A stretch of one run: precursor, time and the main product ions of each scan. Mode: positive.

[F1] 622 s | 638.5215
100.112=49, 339.351=45, 356.351=46, 356.371=77, 382.383=104, 603.490=161, 603.515=80, 618.641=41, 620.563=41, 620.615=1000

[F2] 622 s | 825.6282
83.086=69, 121.067=375, 123.076=84, 135.088=176, 179.182=51, 411.352=384, 412.360=653, 412.380=538, 413.358=1000, 414.369=847, 414.385=231, 415.203=154

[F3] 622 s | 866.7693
121.066=83, 411.360=1000, 456.417=235, 813.633=47

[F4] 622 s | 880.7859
121.066=58, 313.263=72, 411.365=1000, 470.436=324

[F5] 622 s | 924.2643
223.059=68, 267.000=129, 281.053=201, 297.082=72, 341.018=183, 355.070=1000, 371.100=754, 429.088=727, 445.122=448, 503.115=76, 519.135=77, 889.236=204, 924.264=809

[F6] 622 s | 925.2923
207.032=86, 223.066=90, 266.996=106, 268.000=138, 281.051=268, 282.053=92, 297.079=106, 341.017=505, 342.016=283, 355.069=1000, 356.076=497, 371.102=654, 372.102=356, 429.090=417, 430.089=518, 430.114=90, 445.118=304, 446.118=310, 503.113=80, 519.132=104, 652.150=83, 890.229=361

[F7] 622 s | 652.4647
279.232=84, 327.080=50, 339.288=124, 353.272=86, 439.202=181, 495.266=706, 551.328=504, 592.451=61, 607.386=749, 617.512=1000, 634.608=52

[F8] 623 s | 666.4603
100.116=69, 109.104=67, 382.405=94, 383.141=104, 383.399=151, 384.328=104, 384.393=104, 384.413=68, 385.329=63, 401.351=53, 411.361=140, 439.212=56, 480.402=71, 495.262=564, 551.323=199, 607.396=471, 630.381=67, 630.536=54, 648.590=54, 648.601=206, 648.648=1000, 648.692=54

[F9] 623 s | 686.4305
80.051=261, 105.069=52, 383.156=41, 384.323=76, 385.333=167, 386.344=265, 387.349=213, 401.348=51, 402.355=97, 403.370=110, 404.371=115, 439.199=40, 495.267=88, 551.321=56, 607.387=149, 668.615=1000, 669.631=131, 686.425=80

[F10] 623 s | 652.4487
327.080=60, 337.271=54, 339.291=153, 353.266=117, 383.135=86, 439.201=275, 495.262=727, 511.483=40, 551.323=570, 599.516=47, 607.385=1000, 617.516=900, 634.629=70, 652.444=664

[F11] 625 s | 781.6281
184.073=1000, 369.225=102, 411.366=151, 423.384=66, 468.374=77, 489.364=98, 592.528=156, 646.626=221, 682.659=125, 721.567=148, 723.594=343, 723.622=179, 728.584=81, 728.616=58, 746.533=121, 746.605=170, 746.661=112, 763.521=108, 763.590=69, 764.579=152, 764.631=69, 781.634=609

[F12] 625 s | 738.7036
145.097=72, 262.250=106, 280.265=70, 386.330=59, 387.352=59, 409.338=109, 412.369=110, 516.480=41, 534.482=97, 552.478=70, 552.501=148, 570.496=64, 677.678=233, 703.633=191, 703.673=1000, 720.577=48, 720.692=64, 720.731=64, 721.592=64, 721.715=48, 732.566=49, 738.704=867

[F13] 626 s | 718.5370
355.299=53, 384.328=459, 401.354=360, 665.598=1000, 683.609=223, 701.619=452

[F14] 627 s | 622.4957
89.062=43, 95.085=168, 109.103=96, 425.406=993, 443.422=338, 586.524=167, 586.551=222, 604.503=85, 604.526=311, 604.571=113, 622.488=1000

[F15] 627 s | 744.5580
184.074=49, 384.328=127, 386.341=298, 401.351=94, 403.367=188, 667.611=1000, 685.622=342, 744.559=42

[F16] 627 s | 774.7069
384.306=146, 384.336=329, 386.341=402, 395.364=333, 397.390=99, 401.355=174, 403.363=237, 594.540=91, 665.598=239, 667.603=1000, 667.637=387, 669.611=193, 685.613=341, 685.643=227, 701.642=165, 707.603=328, 721.569=234, 739.615=135, 756.615=171, 757.582=171, 764.631=206, 774.702=535

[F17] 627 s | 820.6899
136.113=117, 311.290=44, 384.329=219, 386.344=364, 401.355=174, 403.366=174, 512.520=57, 667.613=1000, 685.621=411, 739.571=51, 820.681=108

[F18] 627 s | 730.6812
384.327=212, 386.342=345, 401.354=188, 403.368=190, 667.612=1000, 668.606=96, 685.623=362, 707.603=220, 730.677=111

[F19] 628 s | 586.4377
306.125=82, 362.189=194, 418.249=369, 474.311=1000, 530.372=627, 586.433=551

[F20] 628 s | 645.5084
306.132=46, 362.187=67, 418.252=216, 474.311=773, 530.372=591, 586.437=1000

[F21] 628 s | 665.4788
100.112=64, 364.357=46, 366.370=53, 381.382=203, 383.397=247, 418.247=44, 474.310=139, 530.370=137, 586.432=263, 647.639=1000

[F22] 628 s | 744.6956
384.328=133, 386.342=311, 401.352=152, 403.370=158, 667.612=1000, 685.622=301, 687.640=50, 744.693=170

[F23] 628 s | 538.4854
73.049=88, 147.066=286, 148.066=65, 149.062=62, 207.034=70, 221.083=75, 223.074=114, 248.989=50, 265.019=119, 267.017=61, 281.052=620, 282.052=456, 283.049=1000, 284.051=110, 326.968=141, 328.963=183, 343.017=111, 417.036=259, 418.035=58, 505.107=276, 506.103=83, 521.133=145

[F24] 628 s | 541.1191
73.047=12, 147.066=29, 148.067=22, 149.061=29, 150.068=11, 223.084=15, 281.051=33, 282.052=39, 283.051=100, 284.050=108, 285.048=49, 286.051=34, 328.961=33, 330.965=23, 331.969=14, 344.013=13, 345.005=13, 419.042=17, 420.034=46, 508.100=68, 524.138=28, 541.121=1000

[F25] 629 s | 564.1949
46.068=558, 90.094=25, 149.138=42, 199.211=36, 252.226=55, 259.242=42, 265.219=42, 265.235=42, 276.236=100, 294.281=30, 360.301=33, 361.328=65, 546.468=81, 547.276=181, 564.193=1000

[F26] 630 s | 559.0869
40.965=103, 193.202=299, 305.252=281, 524.439=123, 541.482=1000, 541.510=937

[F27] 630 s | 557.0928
521.519=65, 557.086=1000

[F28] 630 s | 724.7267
366.371=42, 381.382=157, 383.398=164, 647.641=1000, 665.653=640

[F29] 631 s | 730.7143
384.326=232, 386.341=354, 401.352=188, 403.367=160, 667.609=1000, 685.622=326

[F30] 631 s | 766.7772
102.128=931, 177.117=111, 247.135=75, 381.385=397, 383.405=292, 437.380=75, 647.642=608, 648.649=289, 649.630=335, 649.643=61, 649.679=61, 665.655=1000, 665.694=123, 666.675=262, 667.677=309, 667.704=62, 708.629=191, 713.622=128, 731.541=97, 731.620=65, 749.585=65, 752.550=66

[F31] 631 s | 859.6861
195.039=226, 366.372=47, 381.387=68, 383.402=129, 647.640=1000, 665.654=871, 824.654=47, 859.676=310

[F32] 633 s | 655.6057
95.085=187, 121.109=53, 133.067=55, 171.098=188, 175.147=381, 193.053=200, 199.150=135, 239.197=297, 282.285=242, 335.257=527, 337.272=88, 339.289=353, 369.327=369, 583.552=695, 601.564=1000, 602.519=471, 602.606=471, 620.540=359, 620.577=239, 637.605=182, 638.480=485, 655.604=369

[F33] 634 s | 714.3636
245.225=48, 262.253=672, 272.258=42, 276.269=47, 280.264=59, 504.470=129, 516.474=525, 518.487=106, 534.485=659, 696.535=1000, 696.598=51

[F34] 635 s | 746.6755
384.326=332, 401.351=292, 665.597=1000, 669.620=105, 683.605=243, 687.631=44, 701.616=549, 736.521=88, 746.679=97

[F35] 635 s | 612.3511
73.048=276, 75.042=245, 121.064=400, 133.064=603, 145.067=438, 163.071=413, 181.086=435, 187.113=221, 221.086=541, 223.128=661, 267.010=264, 268.997=331, 281.053=271, 327.280=219, 343.152=337, 355.080=837, 356.079=686, 357.066=687, 401.991=243, 577.442=291, 594.485=295, 612.355=1000

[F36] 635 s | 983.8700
355.301=81, 384.330=383, 401.353=238, 664.583=64, 665.599=847, 666.608=43, 683.611=70, 947.860=95, 965.861=135, 965.910=37, 983.873=1000

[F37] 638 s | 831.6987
411.352=94, 421.345=999, 433.345=1000, 831.692=519

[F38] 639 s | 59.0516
41.044=62, 42.016=141, 43.021=1000

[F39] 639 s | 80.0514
50.018=38, 51.026=106, 53.042=404, 78.035=109, 80.051=1000

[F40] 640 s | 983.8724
355.297=44, 384.323=126, 401.355=194, 665.602=736, 683.612=113, 947.831=48, 947.868=54, 965.830=58, 965.863=70, 983.874=1000

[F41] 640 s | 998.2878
221.088=44, 223.066=57, 281.052=208, 295.106=40, 297.082=49, 341.021=270, 355.071=694, 371.105=526, 384.337=78, 401.352=59, 415.036=53, 429.089=428, 445.120=496, 503.099=140, 503.122=129, 519.143=73, 663.573=63, 665.598=146, 963.247=159, 981.855=96, 981.888=104, 998.289=1000

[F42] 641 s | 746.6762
384.328=351, 401.355=284, 665.598=1000, 669.630=48, 683.604=197, 683.633=55, 701.617=440, 746.674=77

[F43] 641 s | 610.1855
73.048=80, 221.082=305, 267.000=353, 281.053=314, 326.970=52, 355.069=1000, 400.992=116, 415.041=103, 489.045=64, 575.465=87, 592.507=158, 592.524=88, 592.555=106, 610.190=604

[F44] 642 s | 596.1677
69.074=45, 73.047=87, 81.073=97, 109.103=56, 121.105=53, 149.132=53, 155.148=67, 159.124=54, 221.092=64, 251.238=239, 267.001=272, 279.232=135, 281.053=216, 281.071=54, 289.253=55, 297.241=56, 307.261=188, 355.072=1000, 489.053=71, 561.467=51, 579.481=104, 579.510=78

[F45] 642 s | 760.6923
384.324=354, 401.351=294, 665.599=1000, 683.598=132, 683.630=58, 701.619=488, 760.688=50

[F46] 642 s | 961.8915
384.322=1000, 401.355=313, 401.371=99, 563.498=117, 643.611=625, 645.629=125, 665.586=212, 665.607=404, 943.897=329, 945.457=152, 961.896=536

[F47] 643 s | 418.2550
46.068=478, 83.050=349, 101.058=308, 101.066=58, 111.045=583, 129.055=499, 183.104=543, 201.114=1000, 372.243=148, 401.200=77, 401.213=153, 401.223=610, 418.255=274

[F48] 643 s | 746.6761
276.267=115, 384.327=361, 401.354=344, 665.596=1000, 669.611=42, 683.608=223, 701.619=518

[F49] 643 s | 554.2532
80.051=404, 81.077=83, 105.071=63, 133.064=70, 146.061=62, 149.108=50, 163.074=52, 164.079=65, 256.262=188, 262.248=230, 263.257=91, 267.002=50, 280.257=179, 298.270=298, 316.286=181, 371.107=78, 379.286=60, 495.372=91, 518.483=139, 518.508=292, 536.495=1000, 536.526=472

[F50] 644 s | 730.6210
276.270=132, 277.272=158, 278.275=59, 384.325=250, 386.342=422, 401.352=186, 403.369=203, 412.358=61, 531.498=66, 532.500=186, 548.501=41, 549.508=68, 550.508=230, 667.612=1000, 685.624=354, 694.630=44, 695.642=309, 712.561=665, 713.656=111

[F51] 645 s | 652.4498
133.104=59, 245.136=106, 373.191=98, 523.285=116, 523.310=116, 599.526=41, 616.573=168, 617.311=126, 617.326=42, 617.482=42, 617.533=588, 634.595=43, 634.623=128, 634.648=43, 635.392=128, 635.417=1000

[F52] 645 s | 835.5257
750.542=1000, 767.527=57, 835.537=75

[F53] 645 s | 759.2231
74.100=68, 184.074=1000, 185.077=124, 281.045=54, 282.059=82, 311.260=92, 312.258=72, 325.274=137, 326.273=55, 342.011=75, 386.340=166, 387.346=90, 415.042=55, 562.484=256, 668.623=113, 682.636=62, 686.615=71, 695.652=80, 696.646=477, 700.641=112, 714.650=203, 759.219=181

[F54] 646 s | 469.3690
203.071=1000, 204.077=167, 205.091=127, 231.103=45, 245.116=274

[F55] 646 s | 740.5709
266.253=76, 276.268=53, 380.312=42, 381.382=203, 395.360=42, 524.483=141, 542.493=148, 560.473=106, 560.506=111, 645.628=1000, 663.629=247, 663.672=98, 681.628=322, 681.661=501, 705.600=68, 722.555=291, 722.583=97, 722.636=57, 738.506=46, 738.558=421, 738.605=93

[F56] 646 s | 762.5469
384.336=89, 385.329=160, 386.334=80, 401.345=146, 402.358=309, 403.364=155, 645.605=127, 645.643=243, 666.591=141, 666.619=141, 666.650=70, 667.601=866, 667.657=70, 681.591=249, 685.609=357, 703.621=314, 717.608=146, 740.553=198, 740.587=173, 740.628=74, 745.370=372, 762.548=1000

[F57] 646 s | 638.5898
81.071=51, 85.105=52, 121.100=82, 123.112=42, 333.257=68, 355.375=106, 356.372=106, 382.381=165, 407.369=113, 528.486=129, 620.566=396, 620.614=1000, 620.644=188

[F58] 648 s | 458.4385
46.067=47, 93.074=106, 97.066=108, 109.067=158, 121.063=181, 315.176=390, 413.375=1000

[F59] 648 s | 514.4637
97.067=86, 102.093=352, 102.133=88, 109.064=144, 259.225=47, 413.374=1000, 413.414=192, 496.498=162

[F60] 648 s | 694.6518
97.065=51, 109.065=51, 384.405=42, 410.437=96, 413.379=1000, 676.579=51, 676.677=302

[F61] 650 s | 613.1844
73.048=108, 147.065=77, 221.083=139, 222.085=118, 223.082=104, 224.083=57, 266.998=138, 267.997=128, 268.995=172, 269.997=120, 281.051=98, 282.052=139, 283.050=140, 284.053=89, 355.070=190, 356.070=458, 357.067=410, 358.068=691, 401.989=71, 402.987=80, 403.982=137, 613.182=1000

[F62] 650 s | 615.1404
73.047=43, 149.067=29, 221.083=36, 222.086=35, 223.083=55, 224.084=29, 267.003=41, 268.998=79, 270.002=60, 281.048=49, 282.055=44, 283.048=42, 334.313=28, 356.065=33, 356.084=38, 357.070=109, 358.070=235, 359.068=148, 360.064=88, 402.982=29, 403.989=39, 615.144=1000

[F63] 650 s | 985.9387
384.329=160, 385.329=198, 386.334=73, 401.355=187, 402.358=261, 403.360=107, 665.601=264, 666.602=586, 667.605=1000, 684.611=121, 685.616=167, 949.866=188, 967.872=492

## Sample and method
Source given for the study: unidentified soil organisms
Acquired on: TripleTOF 5600
Method: positive mode, TripleTOF 5600
Material: soil
Project: Nitrogen deposition soil samples
